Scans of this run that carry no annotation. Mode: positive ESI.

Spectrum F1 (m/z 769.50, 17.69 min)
57.0707 3
71.0864 3
72.0816 4
73.0655 3
83.0861 3
87.0447 5
89.0604 10
133.0862 7
184.0738 6
195.0032 100
196.0062 3
312.3625 3
575.5035 10
576.5094 4
578.5240 3
579.5269 13
580.5286 3
597.4865 4

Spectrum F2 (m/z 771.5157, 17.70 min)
57.0707 2
72.0816 7
73.0656 5
87.0447 5
89.0605 6
95.0861 2
101.0602 3
133.0862 4
184.0737 7
195.0031 100
196.0064 6
215.1272 3
312.3624 3
382.4406 27
576.5065 3
577.5167 8
578.5224 4
599.4995 3

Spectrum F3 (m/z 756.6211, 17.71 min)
55.0552 8
57.0709 2
69.0456 2
73.0656 100
74.0690 3
89.0604 4
101.0604 2
133.0867 2
145.1225 13
184.0735 3
195.0029 6
259.1689 3
312.3625 4
382.4397 8
383.4450 2
395.2439 2
423.3765 7
479.4384 10

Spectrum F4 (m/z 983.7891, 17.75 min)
69.0456 42
184.0733 2
195.0039 2
227.1572 17
373.3528 2
395.2640 11
423.3769 76
424.3788 20
437.3905 9
461.4286 5
477.4250 4
478.4281 2
479.4391 100
480.4422 27
495.4367 4
501.3541 5

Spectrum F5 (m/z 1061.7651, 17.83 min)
158.9777 5
174.9728 12
215.0401 18
255.1081 7
305.1357 8
395.2647 100
396.2664 26
411.2590 26
412.2619 6
423.3763 10
437.3927 8
451.3262 31
452.3293 6
479.4388 7
501.3540 52
502.3564 15
557.4151 11
575.5016 7

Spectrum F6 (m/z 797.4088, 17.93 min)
69.0454 4
72.0816 6
73.0292 4
83.0497 4
89.0600 3
173.0808 5
184.0735 14
195.0031 38
221.1162 3
259.1694 100
260.1727 22
312.3618 6
437.3900 3
449.2538 18
450.2569 7
467.2639 4
603.5312 3
797.4028 66

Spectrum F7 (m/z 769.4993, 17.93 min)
71.0863 4
72.0816 4
85.1019 3
87.0448 3
89.0604 10
95.0862 3
133.0862 7
176.9922 3
184.0732 3
195.0032 100
196.0063 3
312.3629 3
575.5037 11
576.5073 4
578.5227 3
579.5258 11
580.5305 3
597.4858 4

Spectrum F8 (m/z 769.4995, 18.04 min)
57.0708 3
71.0863 3
72.0816 5
81.0705 3
87.0449 3
89.0604 8
95.0861 3
133.0860 7
184.0733 4
195.0032 100
196.0067 2
312.3624 3
575.5043 11
576.5070 4
578.5224 3
579.5253 10
580.5261 3
597.4844 4

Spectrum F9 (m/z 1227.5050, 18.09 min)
259.1694 5
281.1011 3
367.1363 8
453.1735 9
539.2098 8
577.5221 3
625.2474 11
711.2861 11
712.2849 3
797.3210 9
798.3254 3
883.3577 9
884.3658 2
969.3995 6
1055.4252 5
1141.4706 5
1142.4788 2
1227.5059 100

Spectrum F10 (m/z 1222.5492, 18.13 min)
155.0704 100
156.0739 7
195.0033 12
241.1068 17
259.1183 4
327.1445 4
345.1565 2
395.2655 2
575.5092 4
577.5206 5

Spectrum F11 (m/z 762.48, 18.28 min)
184.0736 23
185.0773 4
259.1695 100
260.1728 15
573.4886 8
574.4922 3

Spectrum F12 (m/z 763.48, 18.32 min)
69.0708 2
81.0705 3
83.0861 3
95.0862 5
97.1020 4
109.1017 2
121.1015 3
135.1167 3
184.0734 7
237.2213 5
259.1693 100
260.1727 24
265.2526 4
311.2571 5
339.2898 2
573.4869 7
574.4891 4
575.5034 88

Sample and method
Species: Nostoc punctiforme
Mass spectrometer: Q Exactive
Study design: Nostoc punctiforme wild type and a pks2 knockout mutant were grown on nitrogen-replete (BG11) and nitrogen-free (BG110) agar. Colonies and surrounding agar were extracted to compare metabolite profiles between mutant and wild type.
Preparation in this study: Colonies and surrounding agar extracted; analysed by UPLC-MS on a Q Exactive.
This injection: strain: ATCC 29133 (PCC 73102); genotype: pks2 knockout
Dataset: Nostoc punctiforme ATCC 29133
Repository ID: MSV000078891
